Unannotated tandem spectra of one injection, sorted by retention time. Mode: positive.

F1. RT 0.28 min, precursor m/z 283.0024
m/e, relative abundance
140.0680, 13
148.0038, 100
166.0836, 21
283.0024, 55

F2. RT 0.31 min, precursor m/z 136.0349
m/e, relative abundance
97.0077, 12
99.0033, 16
113.0189, 43
122.0192, 100
136.0348, 33

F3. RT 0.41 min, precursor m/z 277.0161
m/e, relative abundance
181.9800, 7
199.9895, 14
207.9586, 4
225.9687, 46
243.9797, 14
254.0005, 63
272.0108, 100

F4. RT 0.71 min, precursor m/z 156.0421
m/e, relative abundance
72.9374, 66
73.9378, 4
74.0967, 17
90.9477, 41
102.9482, 3
108.9582, 13
113.9637, 90
114.9662, 12
115.9641, 12
130.0629, 11
131.9743, 65
132.9592, 4
132.9763, 3
156.0422, 100

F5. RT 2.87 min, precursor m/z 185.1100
m/e, relative abundance
56.0149, 3
69.0700, 4
84.9597, 100
92.9397, 4
102.9703, 29
103.0152, 4
120.9808, 17
129.9265, 4
129.9358, 4
134.0122, 7
143.9970, 17
162.0073, 35
162.1292, 4

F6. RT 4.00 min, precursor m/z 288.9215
m/e, relative abundance
84.9599, 7
90.9768, 100
149.0382, 6
152.9733, 7
201.9595, 7
220.9348, 27
224.9394, 7
242.9064, 11

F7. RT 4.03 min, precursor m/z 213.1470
m/e, relative abundance
84.9600, 8
88.0758, 12
129.0480, 8
136.1740, 6
141.0007, 14
144.0843, 6
145.0434, 10
149.9406, 49
158.0264, 12
213.1456, 100

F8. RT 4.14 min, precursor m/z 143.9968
m/e, relative abundance
56.9653, 8
70.0128, 5
79.0181, 55
84.9599, 46
88.0233, 51
97.0077, 10
97.0285, 5
102.9703, 16
120.0238, 11
120.9809, 11
121.9661, 9
122.0193, 100
134.0123, 3

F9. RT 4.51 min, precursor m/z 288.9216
m/e, relative abundance
90.9767, 100
219.2050, 6
220.9356, 10
242.9061, 12

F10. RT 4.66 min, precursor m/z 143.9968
m/e, relative abundance
56.9653, 9
70.0127, 4
79.0180, 47
84.9598, 52
88.0232, 54
97.0076, 10
102.9702, 17
120.0236, 10
120.9807, 10
121.9660, 12
122.0192, 100
134.0124, 3

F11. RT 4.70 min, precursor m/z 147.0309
m/e, relative abundance
64.9276, 5
97.0075, 7
122.0193, 13
123.9645, 31
124.0150, 100
142.0252, 16
147.0308, 5

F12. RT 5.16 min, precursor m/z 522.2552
m/e, relative abundance
504.2454, 40
505.2512, 5
522.2562, 100

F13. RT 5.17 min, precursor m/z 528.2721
m/e, relative abundance
121.1016, 1
126.0219, 8
135.1154, 1
148.0040, 1
149.1318, 1
177.1277, 1
208.0632, 1
259.7430, 1
320.2893, 1
323.2739, 1
341.2842, 3
400.0795, 1
466.2983, 12
467.3017, 1
528.2732, 100

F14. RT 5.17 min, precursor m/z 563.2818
m/e, relative abundance
504.2455, 26
505.2498, 3
522.2563, 100
523.2599, 14
540.2669, 45
541.2729, 7

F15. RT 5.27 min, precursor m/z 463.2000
m/e, relative abundance
90.8598, 3
91.9233, 5
370.7776, 5
422.1665, 27
423.1739, 4
440.1781, 100
441.1798, 5
458.1874, 18

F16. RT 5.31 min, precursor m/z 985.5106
m/e, relative abundance
61.0348, 7
82.0450, 6
91.9224, 13
111.8425, 8
231.2573, 8
399.0550, 9
520.2169, 100
592.7906, 11

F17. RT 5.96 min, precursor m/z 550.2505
m/e, relative abundance
237.7977, 7
504.2431, 55
505.2505, 8
522.2565, 100
540.2673, 30

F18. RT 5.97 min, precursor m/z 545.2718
m/e, relative abundance
131.1246, 4
219.0998, 4
347.0853, 5
504.2442, 47
505.2474, 7
513.8401, 5
522.2564, 100
540.2667, 18

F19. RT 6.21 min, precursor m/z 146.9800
m/e, relative abundance
64.9276, 18
97.0076, 6
105.9539, 7
122.0193, 12
123.9644, 98
124.0150, 100
142.0253, 18

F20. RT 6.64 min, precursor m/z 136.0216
m/e, relative abundance
70.9417, 3
76.0375, 3
76.9284, 4
91.0543, 3
95.0855, 3
107.0857, 4
136.0217, 100

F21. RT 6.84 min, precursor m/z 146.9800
m/e, relative abundance
64.9276, 17
105.9539, 7
123.9644, 100
124.0150, 53
142.0255, 9

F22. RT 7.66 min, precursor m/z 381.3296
m/e, relative abundance
51.9960, 3
69.0968, 4
129.0477, 17
145.0431, 15
157.8868, 5
381.3296, 100

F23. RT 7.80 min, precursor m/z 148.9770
m/e, relative abundance
86.8661, 13
104.9390, 14
107.0856, 17
108.8598, 15
121.0285, 100
123.9641, 23
124.9680, 31
125.9145, 14

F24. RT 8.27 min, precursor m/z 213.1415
m/e, relative abundance
88.0758, 6
90.9030, 11
131.9298, 27
145.0432, 6
148.9433, 6
149.9404, 100
167.9510, 9
172.9566, 7
213.1422, 17

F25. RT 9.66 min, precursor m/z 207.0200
m/e, relative abundance
115.9641, 100
116.9723, 5
133.9747, 48
156.9904, 4
165.9908, 9
184.0016, 19

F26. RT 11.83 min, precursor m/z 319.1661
m/e, relative abundance
53.9142, 1
64.9778, 8
90.9766, 12
91.9224, 1
109.9318, 1
114.0927, 1
212.1521, 1
213.1129, 1
219.1384, 1
228.9825, 1
237.1135, 1
250.9171, 1
319.1662, 100

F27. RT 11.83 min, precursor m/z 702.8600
m/e, relative abundance
90.9765, 70
128.0124, 6
158.9641, 68
226.9518, 100
362.9236, 14

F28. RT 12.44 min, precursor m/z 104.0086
m/e, relative abundance
58.0656, 4
78.9972, 11
84.9597, 6
97.0076, 100
99.0033, 5

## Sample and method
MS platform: Q Exactive
Run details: run type: standard; method: C18 reverse phase, positive ESI, Q Exactive
Data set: ONR Primary Bile acids
